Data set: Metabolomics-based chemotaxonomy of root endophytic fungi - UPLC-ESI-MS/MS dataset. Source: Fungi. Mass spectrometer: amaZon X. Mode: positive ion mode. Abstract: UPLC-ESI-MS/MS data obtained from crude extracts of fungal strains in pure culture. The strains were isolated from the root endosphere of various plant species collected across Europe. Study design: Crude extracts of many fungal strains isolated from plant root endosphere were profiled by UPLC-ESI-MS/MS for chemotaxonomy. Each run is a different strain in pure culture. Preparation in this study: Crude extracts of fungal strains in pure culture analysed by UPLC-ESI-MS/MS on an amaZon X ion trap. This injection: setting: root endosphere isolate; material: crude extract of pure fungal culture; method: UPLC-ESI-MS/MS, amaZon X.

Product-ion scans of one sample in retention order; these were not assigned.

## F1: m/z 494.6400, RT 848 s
m/z: 242.296 i: 154
m/z: 270.278 i: 999
m/z: 271.274 i: 246
m/z: 283.055 i: 127
m/z: 296.332 i: 80
m/z: 298.271 i: 279
m/z: 449.376 i: 76
m/z: 462.123 i: 81
m/z: 477.312 i: 186
m/z: 478.144 i: 83

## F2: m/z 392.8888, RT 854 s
m/z: 148.978 i: 999
m/z: 149.961 i: 98
m/z: 166.997 i: 224
m/z: 260.191 i: 85
m/z: 260.819 i: 137
m/z: 268.094 i: 40
m/z: 279.030 i: 487
m/z: 279.790 i: 41
m/z: 281.073 i: 106
m/z: 375.204 i: 78

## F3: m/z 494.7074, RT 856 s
m/z: 234.023 i: 379
m/z: 265.189 i: 339
m/z: 270.270 i: 999
m/z: 283.080 i: 365
m/z: 393.169 i: 276
m/z: 394.383 i: 269
m/z: 435.200 i: 267
m/z: 475.311 i: 439
m/z: 476.300 i: 625
m/z: 477.209 i: 606

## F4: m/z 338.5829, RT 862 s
m/z: 121.120 i: 79
m/z: 135.108 i: 125
m/z: 149.107 i: 132
m/z: 163.111 i: 132
m/z: 233.262 i: 87
m/z: 240.211 i: 79
m/z: 303.281 i: 989
m/z: 304.274 i: 246
m/z: 321.272 i: 999
m/z: 322.277 i: 225

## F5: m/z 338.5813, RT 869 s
m/z: 123.110 i: 73
m/z: 135.114 i: 79
m/z: 149.157 i: 111
m/z: 163.160 i: 97
m/z: 223.203 i: 65
m/z: 247.238 i: 69
m/z: 303.253 i: 999
m/z: 304.263 i: 185
m/z: 321.288 i: 999
m/z: 322.302 i: 136

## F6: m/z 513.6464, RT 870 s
m/z: 233.048 i: 300
m/z: 327.067 i: 216
m/z: 329.150 i: 203
m/z: 375.267 i: 198
m/z: 439.113 i: 224
m/z: 468.237 i: 202
m/z: 479.266 i: 999
m/z: 494.275 i: 244
m/z: 496.244 i: 203
m/z: 497.254 i: 220

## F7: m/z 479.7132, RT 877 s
m/z: 197.105 i: 999
m/z: 198.098 i: 91
m/z: 323.261 i: 94
m/z: 351.262 i: 264
m/z: 421.304 i: 91
m/z: 450.325 i: 119
m/z: 458.212 i: 131
m/z: 459.742 i: 144
m/z: 460.314 i: 112
m/z: 462.428 i: 176

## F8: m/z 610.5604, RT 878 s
m/z: 268.921 i: 172
m/z: 269.926 i: 35
m/z: 270.946 i: 23
m/z: 284.937 i: 60
m/z: 285.906 i: 31
m/z: 343.218 i: 29
m/z: 355.001 i: 999
m/z: 355.997 i: 241
m/z: 357.017 i: 143
m/z: 593.080 i: 22

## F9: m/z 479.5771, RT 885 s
m/z: 197.040 i: 999
m/z: 239.075 i: 268
m/z: 405.198 i: 225
m/z: 421.258 i: 211
m/z: 435.122 i: 227
m/z: 458.843 i: 238
m/z: 459.700 i: 227
m/z: 460.427 i: 240
m/z: 461.267 i: 658
m/z: 462.275 i: 287

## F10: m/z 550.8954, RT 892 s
m/z: 283.111 i: 74
m/z: 296.256 i: 56
m/z: 298.330 i: 596
m/z: 299.335 i: 142
m/z: 385.248 i: 59
m/z: 489.154 i: 59
m/z: 531.270 i: 76
m/z: 532.177 i: 54
m/z: 533.164 i: 60
m/z: 535.345 i: 999

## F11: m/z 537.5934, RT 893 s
m/z: 197.077 i: 154
m/z: 213.052 i: 67
m/z: 214.029 i: 31
m/z: 255.100 i: 999
m/z: 256.118 i: 124
m/z: 257.229 i: 25
m/z: 491.316 i: 172
m/z: 492.253 i: 77
m/z: 521.197 i: 25

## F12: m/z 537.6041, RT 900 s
m/z: 197.071 i: 150
m/z: 213.031 i: 93
m/z: 255.111 i: 999
m/z: 256.097 i: 192
m/z: 491.284 i: 32
m/z: 492.414 i: 25
m/z: 497.163 i: 89
m/z: 518.291 i: 26
m/z: 519.399 i: 33
m/z: 520.369 i: 36

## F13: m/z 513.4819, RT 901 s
m/z: 233.098 i: 468
m/z: 262.088 i: 955
m/z: 283.210 i: 739
m/z: 323.265 i: 999
m/z: 327.122 i: 711
m/z: 477.299 i: 517
m/z: 494.278 i: 484
m/z: 495.269 i: 386
m/z: 496.266 i: 413
m/z: 497.275 i: 346

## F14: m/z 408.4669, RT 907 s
m/z: 226.134 i: 270
m/z: 240.185 i: 145
m/z: 268.116 i: 286
m/z: 350.227 i: 901
m/z: 351.240 i: 300
m/z: 364.290 i: 279
m/z: 366.280 i: 999
m/z: 367.263 i: 293
m/z: 380.210 i: 331
m/z: 390.235 i: 370

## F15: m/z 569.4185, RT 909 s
m/z: 213.038 i: 37
m/z: 255.099 i: 390
m/z: 271.115 i: 151
m/z: 312.331 i: 42
m/z: 313.153 i: 999
m/z: 314.171 i: 118
m/z: 413.043 i: 45
m/z: 457.043 i: 127
m/z: 513.080 i: 126
m/z: 514.239 i: 73

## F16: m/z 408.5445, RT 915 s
m/z: 226.143 i: 445
m/z: 268.086 i: 267
m/z: 350.243 i: 999
m/z: 351.203 i: 241
m/z: 364.220 i: 340
m/z: 366.248 i: 853
m/z: 367.283 i: 316
m/z: 380.260 i: 406
m/z: 390.260 i: 430
m/z: 391.231 i: 215

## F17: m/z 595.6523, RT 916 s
m/z: 214.110 i: 20
m/z: 255.109 i: 296
m/z: 256.142 i: 33
m/z: 271.107 i: 329
m/z: 313.142 i: 999
m/z: 314.090 i: 110
m/z: 315.088 i: 33
m/z: 407.241 i: 21
m/z: 578.480 i: 29
m/z: 585.184 i: 28

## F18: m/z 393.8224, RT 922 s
m/z: 134.100 i: 999
m/z: 135.091 i: 116
m/z: 173.080 i: 759
m/z: 174.102 i: 105
m/z: 213.062 i: 208
m/z: 267.145 i: 71
m/z: 282.187 i: 82
m/z: 322.236 i: 211
m/z: 323.247 i: 288
m/z: 324.194 i: 99

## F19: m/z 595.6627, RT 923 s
m/z: 213.070 i: 38
m/z: 255.110 i: 220
m/z: 271.068 i: 203
m/z: 273.052 i: 35
m/z: 313.141 i: 999
m/z: 314.168 i: 153
m/z: 537.339 i: 33
m/z: 548.346 i: 64
m/z: 549.305 i: 59
m/z: 576.427 i: 81

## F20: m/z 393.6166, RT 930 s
m/z: 199.131 i: 68
m/z: 211.142 i: 81
m/z: 251.076 i: 116
m/z: 253.147 i: 51
m/z: 267.148 i: 203
m/z: 268.131 i: 999
m/z: 269.142 i: 389
m/z: 270.162 i: 65
m/z: 309.069 i: 63
m/z: 335.233 i: 145

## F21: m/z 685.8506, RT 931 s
m/z: 313.272 i: 136
m/z: 405.163 i: 145
m/z: 428.334 i: 130
m/z: 515.283 i: 999
m/z: 568.460 i: 160
m/z: 587.303 i: 214
m/z: 616.647 i: 208
m/z: 626.241 i: 201
m/z: 652.901 i: 215
m/z: 669.257 i: 227

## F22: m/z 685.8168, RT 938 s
m/z: 196.157 i: 359
m/z: 349.084 i: 220
m/z: 478.741 i: 278
m/z: 515.292 i: 999
m/z: 547.428 i: 240
m/z: 615.324 i: 967
m/z: 616.325 i: 311
m/z: 640.299 i: 774
m/z: 665.392 i: 293
m/z: 668.379 i: 336

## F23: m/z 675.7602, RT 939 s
m/z: 218.093 i: 292
m/z: 323.311 i: 457
m/z: 336.140 i: 999
m/z: 339.149 i: 343
m/z: 350.141 i: 781
m/z: 419.090 i: 477
m/z: 541.348 i: 559
m/z: 549.244 i: 607
m/z: 563.227 i: 856
m/z: 631.333 i: 326

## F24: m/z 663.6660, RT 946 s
m/z: 336.136 i: 152
m/z: 449.207 i: 62
m/z: 495.226 i: 260
m/z: 496.282 i: 150
m/z: 549.234 i: 173
m/z: 550.204 i: 54
m/z: 551.260 i: 988
m/z: 552.262 i: 333
m/z: 607.277 i: 999
m/z: 608.260 i: 275

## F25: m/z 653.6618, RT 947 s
m/z: 271.126 i: 88
m/z: 313.121 i: 456
m/z: 314.193 i: 81
m/z: 317.055 i: 113
m/z: 317.265 i: 86
m/z: 329.121 i: 209
m/z: 337.186 i: 73
m/z: 371.187 i: 999
m/z: 372.199 i: 170
m/z: 593.086 i: 71

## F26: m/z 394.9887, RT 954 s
m/z: 173.052 i: 489
m/z: 211.148 i: 429
m/z: 241.134 i: 352
m/z: 268.115 i: 861
m/z: 269.119 i: 931
m/z: 293.182 i: 363
m/z: 311.176 i: 969
m/z: 337.214 i: 354
m/z: 377.278 i: 999
m/z: 378.289 i: 447

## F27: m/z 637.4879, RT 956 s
m/z: 295.119 i: 107
m/z: 297.130 i: 183
m/z: 355.198 i: 457
m/z: 356.187 i: 88
m/z: 519.404 i: 218
m/z: 520.344 i: 71
m/z: 535.287 i: 94
m/z: 577.372 i: 999
m/z: 578.353 i: 341
m/z: 579.325 i: 85

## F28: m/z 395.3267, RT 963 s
m/z: 215.085 i: 113
m/z: 251.115 i: 154
m/z: 268.097 i: 130
m/z: 269.131 i: 999
m/z: 270.152 i: 208
m/z: 271.168 i: 187
m/z: 311.212 i: 207
m/z: 325.188 i: 111
m/z: 337.236 i: 131
m/z: 377.247 i: 464

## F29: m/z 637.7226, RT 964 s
m/z: 295.156 i: 141
m/z: 297.181 i: 112
m/z: 355.155 i: 433
m/z: 356.116 i: 92
m/z: 519.402 i: 195
m/z: 520.420 i: 63
m/z: 537.203 i: 59
m/z: 577.339 i: 999
m/z: 578.382 i: 275
m/z: 579.287 i: 100

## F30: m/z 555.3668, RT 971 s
m/z: 237.190 i: 21
m/z: 273.063 i: 41
m/z: 327.149 i: 22
m/z: 371.190 i: 47
m/z: 461.333 i: 217
m/z: 462.233 i: 52
m/z: 514.414 i: 39
m/z: 519.351 i: 999
m/z: 520.332 i: 256
m/z: 521.371 i: 42

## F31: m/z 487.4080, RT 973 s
m/z: 165.073 i: 261
m/z: 305.089 i: 999
m/z: 315.080 i: 272
m/z: 339.251 i: 219
m/z: 441.258 i: 291
m/z: 445.182 i: 262
m/z: 445.881 i: 205
m/z: 470.200 i: 209
m/z: 475.215 i: 213
m/z: 477.240 i: 206

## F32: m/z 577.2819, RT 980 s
m/z: 237.099 i: 146
m/z: 253.120 i: 229
m/z: 295.140 i: 414
m/z: 296.073 i: 102
m/z: 393.052 i: 84
m/z: 535.332 i: 999
m/z: 536.361 i: 242
m/z: 558.481 i: 68
m/z: 561.410 i: 60
m/z: 575.308 i: 593

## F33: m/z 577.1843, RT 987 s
m/z: 253.032 i: 156
m/z: 295.153 i: 317
m/z: 310.312 i: 61
m/z: 329.097 i: 66
m/z: 393.097 i: 74
m/z: 478.173 i: 77
m/z: 535.342 i: 602
m/z: 536.351 i: 254
m/z: 559.316 i: 60
m/z: 575.349 i: 999

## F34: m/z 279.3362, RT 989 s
m/z: 131.082 i: 222
m/z: 135.009 i: 490
m/z: 149.115 i: 576
m/z: 162.943 i: 244
m/z: 167.037 i: 237
m/z: 177.003 i: 386
m/z: 181.029 i: 328
m/z: 191.041 i: 376
m/z: 208.084 i: 999
m/z: 208.987 i: 424

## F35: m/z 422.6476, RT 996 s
m/z: 134.112 i: 515
m/z: 135.107 i: 78
m/z: 148.150 i: 142
m/z: 195.072 i: 173
m/z: 296.168 i: 103
m/z: 322.149 i: 115
m/z: 336.237 i: 999
m/z: 337.256 i: 529
m/z: 350.253 i: 112
m/z: 377.182 i: 83

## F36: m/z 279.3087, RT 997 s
m/z: 121.092 i: 234
m/z: 145.119 i: 145
m/z: 149.033 i: 258
m/z: 163.082 i: 178
m/z: 166.998 i: 174
m/z: 180.039 i: 144
m/z: 181.004 i: 210
m/z: 191.077 i: 250
m/z: 208.041 i: 999
m/z: 209.032 i: 272

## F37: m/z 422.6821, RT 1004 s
m/z: 134.083 i: 334
m/z: 135.029 i: 30
m/z: 148.089 i: 116
m/z: 296.186 i: 65
m/z: 322.185 i: 63
m/z: 336.220 i: 999
m/z: 337.233 i: 348
m/z: 338.266 i: 100
m/z: 350.289 i: 110
m/z: 351.264 i: 60

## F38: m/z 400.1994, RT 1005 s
m/z: 121.101 i: 90
m/z: 147.063 i: 999
m/z: 148.084 i: 122
m/z: 164.112 i: 239
m/z: 296.184 i: 142
m/z: 299.177 i: 64
m/z: 300.057 i: 92
m/z: 311.234 i: 66
m/z: 355.240 i: 76
m/z: 398.432 i: 107

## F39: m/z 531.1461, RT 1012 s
m/z: 234.222 i: 39
m/z: 296.292 i: 999
m/z: 297.292 i: 155
m/z: 349.137 i: 49
m/z: 511.245 i: 25
m/z: 512.447 i: 459
m/z: 513.414 i: 202
m/z: 514.309 i: 35
m/z: 514.489 i: 25

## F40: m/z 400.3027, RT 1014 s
m/z: 121.106 i: 138
m/z: 135.161 i: 49
m/z: 147.047 i: 999
m/z: 148.011 i: 78
m/z: 148.185 i: 52
m/z: 164.078 i: 226
m/z: 256.219 i: 90
m/z: 296.157 i: 52
m/z: 300.116 i: 116
m/z: 355.166 i: 113

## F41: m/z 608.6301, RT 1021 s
m/z: 268.917 i: 373
m/z: 325.131 i: 192
m/z: 355.051 i: 999
m/z: 552.097 i: 397
m/z: 576.326 i: 151
m/z: 577.348 i: 169
m/z: 590.517 i: 292
m/z: 597.746 i: 145
m/z: 601.427 i: 178
m/z: 606.348 i: 314

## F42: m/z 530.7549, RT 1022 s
m/z: 234.173 i: 58
m/z: 262.191 i: 28
m/z: 296.298 i: 999
m/z: 297.293 i: 249
m/z: 298.283 i: 40
m/z: 349.052 i: 32
m/z: 474.227 i: 29
m/z: 511.429 i: 25
m/z: 512.441 i: 478
m/z: 513.416 i: 197

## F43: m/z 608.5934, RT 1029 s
m/z: 297.157 i: 143
m/z: 354.276 i: 183
m/z: 354.998 i: 999
m/z: 426.116 i: 150
m/z: 436.209 i: 138
m/z: 492.188 i: 195
m/z: 514.148 i: 141
m/z: 564.272 i: 146
m/z: 581.334 i: 154
m/z: 590.302 i: 189

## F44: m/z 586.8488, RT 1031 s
m/z: 341.067 i: 174
m/z: 372.218 i: 110
m/z: 459.304 i: 171
m/z: 474.242 i: 999
m/z: 475.263 i: 367
m/z: 530.319 i: 853
m/z: 531.228 i: 229
m/z: 549.053 i: 182
m/z: 560.430 i: 119
m/z: 568.187 i: 139

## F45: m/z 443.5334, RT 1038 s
m/z: 187.098 i: 207
m/z: 218.163 i: 313
m/z: 225.272 i: 244
m/z: 258.072 i: 392
m/z: 261.059 i: 999
m/z: 262.019 i: 229
m/z: 282.277 i: 238
m/z: 337.046 i: 217
m/z: 397.033 i: 312
m/z: 427.057 i: 269

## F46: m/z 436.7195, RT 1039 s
m/z: 134.117 i: 425
m/z: 195.004 i: 321
m/z: 239.067 i: 353
m/z: 336.269 i: 587
m/z: 337.231 i: 251
m/z: 350.242 i: 999
m/z: 351.265 i: 494
m/z: 365.260 i: 154
m/z: 390.953 i: 165
m/z: 391.203 i: 149

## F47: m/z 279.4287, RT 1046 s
m/z: 120.999 i: 350
m/z: 134.868 i: 288
m/z: 135.152 i: 335
m/z: 148.988 i: 306
m/z: 169.033 i: 454
m/z: 177.069 i: 288
m/z: 180.012 i: 328
m/z: 191.045 i: 381
m/z: 208.061 i: 999
m/z: 209.018 i: 362

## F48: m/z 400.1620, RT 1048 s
m/z: 121.124 i: 134
m/z: 147.048 i: 999
m/z: 148.062 i: 165
m/z: 164.081 i: 185
m/z: 296.232 i: 112
m/z: 299.104 i: 58
m/z: 300.097 i: 110
m/z: 327.132 i: 75
m/z: 355.160 i: 54
m/z: 398.287 i: 100

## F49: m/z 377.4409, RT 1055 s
m/z: 171.095 i: 217
m/z: 183.085 i: 263
m/z: 195.036 i: 262
m/z: 251.103 i: 244
m/z: 252.098 i: 196
m/z: 253.149 i: 172
m/z: 283.289 i: 193
m/z: 293.144 i: 999
m/z: 294.204 i: 310
m/z: 307.187 i: 293

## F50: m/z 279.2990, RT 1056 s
m/z: 121.034 i: 238
m/z: 149.082 i: 195
m/z: 159.104 i: 174
m/z: 167.093 i: 200
m/z: 173.046 i: 179
m/z: 191.121 i: 288
m/z: 207.143 i: 276
m/z: 208.017 i: 999
m/z: 209.171 i: 302
m/z: 220.116 i: 206

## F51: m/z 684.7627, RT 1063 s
m/z: 268.920 i: 80
m/z: 324.923 i: 39
m/z: 355.035 i: 211
m/z: 356.002 i: 57
m/z: 358.896 i: 50
m/z: 359.897 i: 45
m/z: 428.993 i: 999
m/z: 429.995 i: 273
m/z: 431.012 i: 126
m/z: 666.601 i: 53

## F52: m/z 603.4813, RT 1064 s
m/z: 189.144 i: 423
m/z: 247.189 i: 586
m/z: 265.225 i: 999
m/z: 321.304 i: 258
m/z: 323.217 i: 210
m/z: 511.421 i: 366
m/z: 527.320 i: 327
m/z: 529.421 i: 422
m/z: 558.221 i: 465
m/z: 577.483 i: 220

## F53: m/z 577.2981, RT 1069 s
m/z: 177.147 i: 348
m/z: 265.162 i: 385
m/z: 313.304 i: 310
m/z: 493.050 i: 277
m/z: 547.032 i: 305
m/z: 556.115 i: 710
m/z: 557.137 i: 752
m/z: 560.571 i: 273
m/z: 575.338 i: 999
m/z: 575.485 i: 292

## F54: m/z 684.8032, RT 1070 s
m/z: 268.896 i: 53
m/z: 355.002 i: 211
m/z: 356.035 i: 45
m/z: 358.984 i: 61
m/z: 360.886 i: 41
m/z: 429.050 i: 999
m/z: 430.012 i: 273
m/z: 430.979 i: 129
m/z: 666.583 i: 234
m/z: 667.580 i: 169

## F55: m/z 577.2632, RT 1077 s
m/z: 263.145 i: 369
m/z: 265.217 i: 979
m/z: 313.276 i: 722
m/z: 319.224 i: 644
m/z: 547.582 i: 506
m/z: 549.125 i: 328
m/z: 556.100 i: 999
m/z: 556.636 i: 863
m/z: 557.633 i: 495
m/z: 575.348 i: 506

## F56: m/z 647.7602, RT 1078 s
m/z: 235.022 i: 104
m/z: 291.114 i: 151
m/z: 329.133 i: 147
m/z: 347.189 i: 179
m/z: 385.191 i: 434
m/z: 386.146 i: 116
m/z: 441.254 i: 999
m/z: 442.273 i: 235
m/z: 591.295 i: 521
m/z: 592.279 i: 197

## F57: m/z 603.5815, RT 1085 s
m/z: 247.187 i: 510
m/z: 265.246 i: 828
m/z: 323.337 i: 438
m/z: 339.288 i: 999
m/z: 341.265 i: 749
m/z: 528.469 i: 480
m/z: 546.437 i: 440
m/z: 558.357 i: 485
m/z: 561.658 i: 519
m/z: 585.427 i: 699

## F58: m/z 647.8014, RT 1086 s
m/z: 291.018 i: 136
m/z: 329.116 i: 140
m/z: 347.086 i: 169
m/z: 385.179 i: 318
m/z: 386.170 i: 85
m/z: 441.257 i: 999
m/z: 442.203 i: 190
m/z: 535.236 i: 115
m/z: 591.311 i: 414
m/z: 592.302 i: 217

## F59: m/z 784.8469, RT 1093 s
m/z: 458.398 i: 630
m/z: 637.367 i: 393
m/z: 654.120 i: 431
m/z: 737.841 i: 999
m/z: 765.302 i: 642
m/z: 766.520 i: 455
m/z: 767.145 i: 473
m/z: 767.649 i: 378
m/z: 768.867 i: 446
m/z: 774.210 i: 405

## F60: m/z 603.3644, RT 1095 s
m/z: 235.117 i: 655
m/z: 410.209 i: 464
m/z: 517.086 i: 464
m/z: 545.341 i: 736
m/z: 561.233 i: 999
m/z: 582.079 i: 457
m/z: 583.437 i: 642
m/z: 585.657 i: 580
m/z: 587.190 i: 527
m/z: 592.818 i: 707
